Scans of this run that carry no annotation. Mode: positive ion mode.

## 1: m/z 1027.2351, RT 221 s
703.1074[100.0]
619.0870[70.6]
721.1195[60.2]
661.0972[51.3]
757.1387[39.7]
679.1097[38.4]
745.1189[35.5]
655.1086[33.6]
685.0974[32.5]
727.1096[30.7]
769.1170[28.6]
625.0979[23.8]
739.1276[22.2]
787.1319[21.3]
637.0971[19.9]
691.1068[19.5]
805.1378[18.1]
775.1517[15.2]
823.1534[13.9]
649.0980[11.5]
859.1805[10.5]
877.1854[10.5]
673.0964[10.0]
781.1359[9.5]
751.1108[9.4]
607.0878[8.0]
841.1480[5.8]
633.1019[5.3]

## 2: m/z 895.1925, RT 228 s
703.1087[100.0]
619.0870[93.9]
661.0977[76.8]
721.1189[49.6]
685.0986[42.6]
745.1208[36.3]
679.1104[32.6]
769.1210[30.2]
727.1091[27.4]
625.0995[26.5]
757.1339[26.2]
655.1050[26.1]
691.1087[25.7]
637.0988[25.1]
787.1307[19.6]
739.1246[19.6]
607.0850[16.7]
649.1022[13.5]
673.0947[12.6]
595.0894[11.2]
751.1102[10.5]
805.1376[9.6]
527.0979[9.2]
775.1454[7.2]
823.1520[6.7]
781.1342[6.4]
709.1175[5.6]
613.0952[5.3]

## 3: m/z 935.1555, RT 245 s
403.0340[100.0]
695.0718[74.7]
415.0337[59.4]
505.0667[48.9]
385.0229[40.9]
487.0556[39.4]
815.1140[36.5]
433.0439[35.7]
421.0451[17.1]
445.0468[16.8]
427.0326[15.4]
397.0233[10.8]
469.0452[10.1]
451.0349[8.3]
725.0832[7.6]
713.0793[7.0]
677.0579[6.4]
367.0135[5.9]
935.1473[5.0]
439.0328[3.7]
375.0445[2.9]
194.0698[2.6]
233.1381[2.4]

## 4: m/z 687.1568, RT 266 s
435.0717[100.0]
459.0715[42.5]
405.0607[32.7]
519.0927[14.5]
489.0818[14.0]
501.0824[13.0]
537.1036[10.9]
555.1160[5.6]
483.0721[5.3]
73.0292[3.0]
445.0923[2.8]
137.0598[2.6]
431.0773[2.6]
473.0891[2.3]
471.0686[2.3]

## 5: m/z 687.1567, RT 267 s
435.0717[100.0]
459.0713[46.2]
405.0603[32.7]
519.0923[14.9]
489.0806[13.9]
501.0808[12.3]
537.1033[10.7]
291.2681[7.6]
309.2784[7.4]
149.1331[6.2]
327.2893[5.0]
483.0717[4.4]
205.0481[4.3]
137.0597[4.2]
297.2791[3.7]
555.1110[3.7]
171.1379[3.7]
167.1427[3.4]
471.0728[3.4]
73.0291[3.3]
274.2183[2.3]
139.1124[2.2]
57.0341[2.1]
115.0388[2.0]

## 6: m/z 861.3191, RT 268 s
339.1228[100.0]
351.1226[87.6]
167.0704[44.6]
319.0965[32.1]
307.0969[25.5]
153.0547[24.5]
199.0758[17.7]
369.1337[16.9]
175.0753[15.8]
323.1282[12.0]
191.0701[9.0]
341.1385[8.4]
353.1381[8.3]
311.1288[6.7]
187.0752[6.7]
321.1129[5.1]
161.0598[5.0]
177.0545[4.8]
193.0862[4.5]
179.0703[4.3]
207.0652[3.4]
334.7198[3.4]
291.1008[3.3]
308.1035[3.1]
279.1004[3.0]
746.3391[2.8]
73.0292[2.8]
276.0764[2.7]

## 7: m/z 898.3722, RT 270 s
371.1489[100.0]
359.1488[78.7]
339.1225[22.3]
343.1540[8.0]
193.0864[7.8]
747.6910[5.3]
167.0706[4.4]
327.1212[3.3]
313.1071[3.3]
177.0909[3.2]
117.0824[3.0]
353.3337[2.7]
163.0744[2.6]
330.0778[2.4]

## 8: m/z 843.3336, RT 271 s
441.1436[100.0]
459.1543[24.6]
339.1119[10.7]
357.1223[3.3]
321.1011[3.1]
843.3265[2.8]
482.1666[2.7]

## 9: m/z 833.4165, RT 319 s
833.4150[100.0]
334.7374[11.2]
334.7708[10.4]
334.7027[9.3]
746.2629[8.2]
670.4403[8.1]
605.2794[7.4]
236.7520[6.9]
191.7887[6.5]
395.1209[6.2]
365.2552[6.0]

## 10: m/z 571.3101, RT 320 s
571.3088[100.0]
373.1830[14.4]
221.1154[7.4]
423.2346[2.1]
238.9405[1.1]
125.0806[1.1]
173.8315[1.0]
225.0357[1.0]

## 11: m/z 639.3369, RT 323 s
639.3343[100.0]
461.2876[34.6]
323.1456[27.6]
334.7240[7.6]
459.2711[7.6]
334.7578[7.5]
267.1588[4.3]
399.4766[3.9]
175.9814[3.6]

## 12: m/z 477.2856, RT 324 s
459.2748[100.0]
385.2372[96.1]
477.2888[57.7]
367.2271[54.3]
193.1228[39.5]
267.1591[37.7]
403.2493[32.8]
189.1122[28.1]
125.0964[23.3]
233.1531[21.4]
227.1279[19.4]
357.2420[18.8]
349.2165[17.3]
301.0714[15.3]
273.1488[15.1]
97.1016[14.0]
433.2581[13.3]
81.0341[11.3]
147.1168[11.1]
215.1437[10.7]
175.1113[9.6]
339.2317[9.6]
83.0863[8.9]
93.0704[8.8]
119.0858[8.5]
241.1422[8.5]
107.0860[8.2]
189.1278[8.0]

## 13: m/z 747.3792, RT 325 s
747.3775[100.0]
501.2301[13.1]
487.2163[11.6]
334.6723[7.9]
334.7085[6.0]
503.8029[4.6]
164.0324[3.0]

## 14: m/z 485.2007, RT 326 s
485.1995[100.0]
317.0847[67.8]
266.0982[3.2]
286.3042[3.1]
54.0408[2.3]

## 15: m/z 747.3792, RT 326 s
747.3781[100.0]
334.7454[12.8]
487.2161[12.7]
501.2289[12.0]
670.4576[7.5]
334.7086[6.8]
392.3708[5.8]
537.2489[5.2]
96.0939[4.9]
177.0559[4.9]
555.8023[4.9]

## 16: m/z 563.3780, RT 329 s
207.0990[100.0]
177.0885[91.7]
253.1408[68.0]
223.1304[49.8]
283.1517[28.6]
329.1924[15.4]
193.1201[15.1]
177.0554[11.9]
369.2245[5.8]
335.1996[5.0]
443.1306[4.4]
554.7210[4.0]
390.0779[3.9]
273.0260[3.5]
141.1451[3.3]
110.9807[3.2]
80.9812[3.0]

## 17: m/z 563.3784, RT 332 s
177.0885[100.0]
207.0993[100.0]
253.1413[72.7]
223.1302[58.3]
283.1505[27.9]
329.1923[16.5]
193.1194[10.0]
177.0548[9.6]
334.7259[8.5]
369.2251[7.8]
299.1820[7.1]
334.7643[6.1]
221.1186[5.8]
59.0499[3.7]
411.4259[3.6]
222.1212[3.5]
443.1348[3.5]
100.1120[3.3]
247.0417[3.3]

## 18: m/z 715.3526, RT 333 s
715.3513[100.0]
469.2055[12.1]
487.2139[10.5]
671.3221[6.6]
650.6651[4.0]
79.0670[3.8]

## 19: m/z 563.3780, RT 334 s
177.0885[100.0]
207.0990[89.0]
253.1407[70.4]
223.1304[49.1]
283.1502[22.2]
329.1934[16.0]
193.1199[14.3]
334.7788[11.5]
334.7361[9.0]
177.0556[7.0]
299.1830[4.3]
59.0500[4.2]
369.2248[4.2]
110.1402[3.0]
142.8350[3.0]
50.0515[2.7]

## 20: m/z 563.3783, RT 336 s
207.0992[100.0]
177.0884[93.1]
253.1407[63.6]
223.1301[58.1]
283.1506[18.9]
329.1938[13.5]
193.1200[11.5]
299.1815[4.8]
120.8748[2.6]
59.0501[2.6]

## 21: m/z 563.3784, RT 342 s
177.0884[100.0]
207.0988[84.7]
253.1409[69.6]
223.1305[47.7]
283.1518[24.3]
329.1942[13.3]
193.1200[11.6]
334.7499[8.6]
369.2235[5.4]
253.1153[4.7]
334.7928[4.2]
299.1837[4.1]
131.1066[3.6]
331.9748[2.8]
416.2065[2.7]
448.8877[2.7]
329.2261[2.5]
219.8525[2.3]

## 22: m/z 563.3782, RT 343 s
207.0992[100.0]
177.0885[91.8]
253.1408[75.7]
223.1303[49.1]
283.1515[25.0]
329.1928[14.8]
193.1199[11.2]
334.7788[10.7]
369.2242[7.4]
299.1808[5.5]
334.8445[4.6]
131.1072[4.6]
251.1250[4.1]
334.7425[3.7]
334.8175[3.6]
122.1490[3.4]
546.0713[3.3]
325.7888[3.3]
400.2422[3.2]
440.8499[3.0]
326.7700[3.0]
439.1619[2.8]
553.1755[2.7]
79.8735[2.7]
137.1352[2.7]

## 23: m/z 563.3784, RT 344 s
207.0990[100.0]
177.0884[97.9]
253.1409[78.2]
223.1303[56.1]
283.1519[20.8]
329.1937[13.5]
334.7726[7.4]
193.1198[7.0]
299.1814[5.5]
334.8109[4.4]
369.2242[4.2]
131.1060[4.0]
337.9599[3.3]
549.9821[3.2]
160.9632[2.8]
109.0942[2.2]
66.9343[2.1]

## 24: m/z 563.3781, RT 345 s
177.0884[100.0]
207.0990[98.7]
253.1409[64.1]
223.1304[51.4]
283.1518[25.9]
193.1197[13.5]
329.1937[11.6]
299.1815[5.8]
369.2253[5.8]
253.1153[5.1]
131.1067[4.0]
472.0493[2.7]

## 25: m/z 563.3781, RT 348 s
177.0884[100.0]
207.0990[95.3]
253.1407[64.6]
223.1305[52.5]
283.1513[22.9]
329.1929[14.1]
193.1199[13.1]
334.8250[12.7]
299.1833[7.4]
369.2249[7.3]
383.2556[3.4]
142.1101[2.7]
82.9235[2.5]
71.0496[2.5]
73.0046[2.3]

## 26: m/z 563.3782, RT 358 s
177.0885[100.0]
207.0992[95.9]
253.1417[61.5]
223.1305[51.1]
283.1513[24.7]
334.8286[15.1]
329.1949[13.3]
193.1200[12.4]
299.1813[4.0]
82.9269[3.5]
369.2215[3.4]
201.8687[3.4]
238.0675[3.3]
83.0210[2.8]

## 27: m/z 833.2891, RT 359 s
581.2003[100.0]
551.1913[45.9]
605.2026[43.0]
479.1336[42.2]
665.2249[16.7]
647.2125[16.2]
525.1404[13.8]
334.8202[13.4]
379.0805[11.5]
683.2294[9.6]
503.1339[7.5]
629.2040[6.6]
635.2178[5.5]
423.0716[5.5]
451.1392[5.2]
203.8444[4.6]
82.9207[4.1]

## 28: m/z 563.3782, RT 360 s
177.0884[100.0]
207.0991[96.2]
253.1409[67.6]
223.1306[54.9]
283.1516[25.6]
334.8298[14.0]
193.1199[12.9]
329.1936[12.9]
369.2248[6.7]
131.1067[6.3]
423.0983[4.8]
82.9296[4.6]
251.1271[4.1]
59.0499[3.9]
204.9859[3.4]
289.2629[3.3]
526.3400[3.3]
72.9866[3.0]

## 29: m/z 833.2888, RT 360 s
581.2023[100.0]
605.2010[46.1]
551.1923[39.0]
479.1342[37.1]
665.2217[17.3]
525.1420[15.3]
647.2087[10.9]
379.0825[10.8]
683.2347[9.9]
334.8230[8.1]
635.2136[7.8]
503.1313[7.2]
629.2054[6.4]
507.1324[6.0]
423.0716[5.9]
334.7870[5.0]
581.1104[4.9]
451.1418[4.3]
469.0802[3.5]
670.4936[3.5]
447.0715[3.4]
334.8823[3.3]
332.2686[3.1]
820.8620[3.1]
82.9295[2.8]
82.9341[2.8]
539.1926[2.7]
354.7528[2.7]

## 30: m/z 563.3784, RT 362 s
177.0884[100.0]
207.0992[99.8]
253.1409[78.3]
223.1307[51.8]
283.1508[30.9]
334.8120[17.4]
329.1931[13.3]
193.1198[10.0]
299.1828[8.1]
283.1222[5.7]
89.0277[4.4]
130.1058[4.3]
184.9376[3.8]
158.0814[3.8]

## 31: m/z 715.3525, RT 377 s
715.3509[100.0]
334.8572[11.5]
553.2990[10.3]
334.8170[5.2]
423.1368[4.9]
670.5123[4.8]
648.9226[4.4]
468.5038[4.1]
438.9276[4.0]
91.8880[3.7]
169.0807[3.5]
193.2495[3.2]

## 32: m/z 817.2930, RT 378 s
565.2081[100.0]
463.1400[46.3]
589.2071[41.0]
535.1966[35.6]
334.8557[21.0]
631.2224[13.5]
363.0865[13.2]
509.1454[12.6]
649.2273[11.2]
667.2389[10.8]
746.2437[10.4]
487.1423[7.7]
407.0761[5.7]
494.3399[5.5]
787.2968[5.1]
764.6448[5.0]
423.1055[4.9]
359.9780[4.7]
97.9843[4.6]
144.9172[4.4]

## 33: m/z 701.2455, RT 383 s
551.1918[100.0]
581.2018[81.7]
479.1342[80.2]
605.2028[71.1]
379.0826[25.9]
647.2137[20.5]
525.1404[19.5]
665.2218[16.5]
503.1324[16.3]
423.0705[12.5]
629.2000[10.6]
635.2141[10.6]
451.1404[9.5]
334.8837[9.3]
334.8403[8.0]
495.1284[7.5]
381.0599[7.0]
545.1429[6.9]
617.2047[6.8]
549.1410[6.5]
447.0735[5.9]
469.0793[5.8]
605.1095[5.2]
445.0930[5.0]
551.2769[4.9]
591.1511[4.8]
577.2062[4.7]
507.1283[4.6]

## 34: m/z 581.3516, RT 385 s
177.0883[100.0]
367.1731[77.0]
207.0991[70.4]
253.1409[29.5]
323.1472[23.9]
163.0725[23.2]
337.1607[18.7]
334.8353[14.6]
283.1521[11.4]
385.1802[10.0]
329.0653[8.1]
209.1145[6.8]
223.1299[6.5]
383.0767[5.4]
355.1736[5.1]
299.0530[4.4]
135.0360[4.4]
103.9411[4.4]
140.1559[3.7]

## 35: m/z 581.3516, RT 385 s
177.0885[100.0]
367.1722[71.2]
207.0991[62.9]
253.1406[36.1]
323.1463[27.6]
337.1621[23.9]
163.0727[19.8]
329.0664[12.7]
385.1837[12.0]
283.1503[11.7]
481.3293[10.0]
294.2275[8.9]
351.9922[8.7]
525.5239[8.2]
412.3203[7.6]
164.1645[6.8]
75.9150[6.7]
80.1144[5.9]

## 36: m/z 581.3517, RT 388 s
177.0886[100.0]
207.0991[74.5]
367.1724[70.2]
253.1406[26.4]
163.0729[23.6]
323.1458[18.2]
337.1624[18.2]
334.8174[15.3]
334.8596[11.8]
283.1512[9.7]
209.1152[8.2]
385.1842[7.3]
299.0555[6.9]
413.0845[6.5]
243.1517[6.0]
201.8618[5.9]
366.2114[5.9]
551.4518[5.8]

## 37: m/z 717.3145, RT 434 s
717.3126[100.0]
643.2443[19.3]
644.2507[13.6]
699.3022[8.9]
619.2432[8.2]
141.9821[4.6]
568.0320[3.7]
254.7350[3.2]
182.1560[3.2]
74.8987[2.8]

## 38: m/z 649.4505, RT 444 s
223.1304[100.0]
177.0884[87.0]
253.1408[61.7]
207.0992[51.1]
193.1198[28.8]
269.1722[9.2]
299.1834[9.0]
283.1518[5.3]
131.1068[4.4]
369.2242[3.4]
59.0499[3.0]
251.1245[2.3]

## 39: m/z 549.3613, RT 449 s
207.0991[100.0]
177.0885[95.6]
253.1408[85.7]
223.1304[49.9]
163.0728[31.4]
239.1251[25.4]
269.1357[14.1]
283.1516[12.3]
315.1773[12.0]
179.1044[10.7]
209.1147[10.5]
193.1202[9.1]
131.1068[4.8]
369.2218[4.5]
59.0501[3.6]
255.1564[3.4]
251.1256[3.0]
325.1975[2.8]
285.1668[2.7]
299.1825[2.2]
355.2093[2.1]
297.1674[2.1]

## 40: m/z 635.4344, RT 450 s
177.0885[100.0]
223.1303[79.7]
207.0990[42.2]
253.1407[35.0]
179.1041[30.7]
193.1199[30.0]
163.0728[20.6]
239.1251[16.5]
209.1148[9.2]
131.1068[5.4]
255.1569[4.7]
369.2259[4.7]
285.1669[4.7]
251.1252[3.7]
269.1717[3.6]
325.1972[3.6]
59.0499[3.4]
293.1719[2.9]
297.1679[2.8]
269.1364[2.7]
267.1562[2.2]
337.1985[2.2]

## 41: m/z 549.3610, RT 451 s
177.0885[100.0]
207.0991[98.2]
253.1409[70.4]
223.1303[49.9]
163.0729[35.8]
239.1253[25.2]
269.1357[16.5]
283.1515[12.4]
209.1146[12.3]
315.1775[12.0]
179.1042[11.4]
193.1198[10.9]
369.2237[5.7]
131.1068[5.6]
251.1253[4.8]
59.0499[2.8]
325.1988[2.8]
255.1568[2.6]
285.1683[2.5]

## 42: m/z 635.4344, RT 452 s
177.0885[100.0]
223.1304[82.6]
207.0992[44.9]
253.1409[35.4]
193.1199[32.0]
179.1041[27.7]
163.0728[22.2]
239.1252[13.6]
209.1148[9.8]
131.1073[4.9]
255.1572[4.6]
251.1246[4.5]
369.2249[4.4]
285.1668[4.3]
59.0500[4.0]
325.1985[3.7]
269.1356[3.5]
339.2141[3.5]
293.1728[3.3]
269.1715[2.7]
297.1658[2.6]

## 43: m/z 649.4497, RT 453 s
177.0885[100.0]
223.1304[98.2]
207.0991[57.0]
253.1409[55.0]
193.1199[35.7]
269.1724[7.6]
299.1834[6.0]
369.2252[5.9]
131.1070[5.4]
283.1519[3.3]
59.0501[2.9]
251.1241[2.6]
297.1674[2.0]

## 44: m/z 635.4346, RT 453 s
177.0885[100.0]
223.1304[85.1]
207.0992[49.3]
193.1199[34.2]
253.1407[34.2]
163.0727[25.4]
179.1041[23.9]
239.1254[13.7]
209.1147[10.3]
367.1715[7.6]
369.2256[5.8]
131.1068[5.6]
337.1621[5.6]
255.1558[5.5]
323.1451[4.9]
251.1254[4.8]
325.1997[4.7]
59.0500[4.3]
293.1713[3.7]
339.2136[3.5]
355.2074[2.8]
285.1667[2.8]
209.0963[2.5]
269.1706[2.5]
89.0603[2.3]
309.2044[2.0]

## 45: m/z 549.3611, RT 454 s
177.0885[100.0]
207.0991[70.8]
253.1408[46.8]
367.1725[34.9]
163.0728[31.4]
223.1303[26.7]
239.1250[13.8]
323.1462[13.3]
337.1620[11.3]
179.1041[8.3]
269.1354[8.3]
209.1142[7.7]
283.1508[6.7]
193.1197[6.4]
315.1779[4.9]
385.1812[4.3]
369.2248[3.6]
131.1069[3.5]
135.0808[2.9]
341.1561[2.9]
59.0500[2.8]

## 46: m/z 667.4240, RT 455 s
177.0884[100.0]
367.1727[55.5]
207.0990[41.1]
253.1408[34.5]
337.1620[31.7]
223.1303[30.5]
323.1463[23.8]
163.0727[15.1]
369.1881[8.4]
193.1199[8.1]
385.1833[6.1]
179.1040[5.2]
209.1148[5.1]
355.1734[4.6]
341.1576[4.0]
283.1517[3.9]
115.0869[2.9]
131.1069[2.8]
307.1505[2.7]
299.1837[2.7]
59.0500[2.6]
325.1643[2.5]
339.1775[2.3]
401.2153[2.3]

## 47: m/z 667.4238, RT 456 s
177.0885[100.0]
367.1727[50.5]
207.0991[40.0]
337.1619[29.5]
253.1409[28.7]
223.1303[27.2]
323.1463[22.6]
163.0728[14.6]
369.1881[7.8]
193.1199[7.1]
209.1151[5.9]
355.1724[5.3]
385.1840[5.0]
179.1041[4.5]
115.0870[3.3]
325.1619[3.0]
341.1567[2.8]
339.1779[2.8]
283.1524[2.2]

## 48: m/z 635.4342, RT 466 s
177.0884[100.0]
223.1303[80.5]
253.1408[46.7]
207.0990[42.9]
179.1041[32.6]
193.1198[30.7]
163.0727[25.2]
239.1250[15.9]
209.1147[13.1]
369.2246[5.9]
131.1067[5.7]
255.1565[5.1]
325.1984[4.8]
251.1244[4.7]
59.0499[4.2]
339.2150[3.6]
269.1725[3.3]
297.1677[3.3]
293.1725[2.9]
285.1665[2.9]
355.2102[2.5]
267.1561[2.3]
225.1459[2.1]
295.1881[2.0]
341.2288[2.0]

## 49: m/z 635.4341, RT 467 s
177.0885[100.0]
223.1304[74.9]
207.0991[36.9]
253.1407[35.0]
193.1198[31.1]
179.1041[30.9]
239.1252[22.4]
163.0728[19.3]
209.1148[9.6]
131.1069[6.3]
255.1565[6.3]
59.0500[4.5]
325.1981[3.9]
285.1670[3.8]
293.1723[3.1]
297.1677[3.1]
269.1720[3.0]
339.2139[3.0]
251.1259[2.8]
369.2250[2.7]
269.1366[2.7]
295.1887[2.6]
355.2099[2.3]

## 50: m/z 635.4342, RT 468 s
177.0885[100.0]
223.1304[80.9]
207.0992[35.0]
239.1252[34.4]
179.1041[32.4]
193.1199[30.6]
253.1407[28.5]
163.0730[21.6]
209.1146[7.7]
255.1573[6.5]
285.1667[6.5]
131.1073[5.1]
325.1985[4.3]
251.1259[3.9]
269.1356[3.9]
295.1883[3.1]
59.0500[2.8]
293.1725[2.5]
339.2135[2.3]
297.1655[2.1]
269.1706[2.0]

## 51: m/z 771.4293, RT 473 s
545.2493[100.0]
184.0737[39.4]
621.3025[31.2]
557.2515[27.1]
591.2939[26.5]
589.2777[19.8]
325.1412[17.4]
177.0881[17.0]
177.0543[16.6]
515.2807[16.3]
559.2649[16.1]
513.2591[14.5]
191.1072[12.9]
205.1218[11.1]
561.2856[10.5]
173.0962[9.8]
207.0994[8.8]
323.1257[8.5]
313.1418[7.9]
609.3002[6.7]
501.2586[6.4]
547.3093[6.1]
185.0775[4.7]
219.1008[4.4]
221.1173[4.4]
235.1330[3.9]
311.1259[3.7]
185.0956[3.6]

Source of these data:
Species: Phlox paniculata
Instrument: Orbitrap Fusion
Run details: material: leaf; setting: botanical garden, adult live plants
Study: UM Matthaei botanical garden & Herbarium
